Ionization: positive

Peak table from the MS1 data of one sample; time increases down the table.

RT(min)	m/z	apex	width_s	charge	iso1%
15.03	102.126	1.2e1	8	-	-
15.03	125.971	8.7e0	6	-	-
15.03	149.022	8.1e0	9	-	-
15.03	111.625	6.1e0	8	-	-
15.04	552.554	2.3e1	6	-	-
15.04	187.980	1.2e1	4	-	-
15.04	354.929	1.2e1	6	-	-
15.05	113.964	2.5e1	6	-	-
15.06	138.980	3.3e1	6	-	-
15.06	538.536	2.0e1	8	-	-
15.06	534.507	1.4e1	5	-	-
15.07	100.962	2.2e1	10	-	-
15.07	564.546	2.0e1	3	-	-
15.07	465.257	1.5e1	4	-	-
15.07	482.479	1.4e1	3	-	-
15.07	113.520	1.3e1	6	-	-
15.07	704.704	8.1e0	4	-	-
15.07	217.112	8.1e0	3	-	-
15.07	541.558	7.1e0	10	-	-
15.08	526.533	1.5e1	4	-	-
15.09	536.526	2.3e1	4	-	-
15.09	636.656	2.0e1	4	-	-
15.09	506.481	1.8e1	5	-	-
15.09	258.912	1.5e1	6	-	-
15.09	498.512	1.2e1	3	-	-
15.09	124.965	1.2e1	4	-	-
15.09	649.639	1.0e1	8	-	-
15.09	101.013	3.0e1	6	-	-
15.09	117.966	2.4e1	9	-	-
15.09	637.318	1.5e1	4	-	-
15.09	656.630	9.1e0	6	-	-
15.10	338.348	2.3e1	5	-	-
15.11	453.790	3.7e1	11	-	-
15.11	256.920	3.2e1	6	-	-
15.11	592.574	1.8e1	5	-	-
15.11	622.626	1.4e1	6	-	-
15.11	111.280	1.1e1	4	-	-
15.11	110.524	5.1e0	7	-	-
15.12	602.559	1.5e1	7	-	-
15.12	541.215	1.5e1	4	-	-
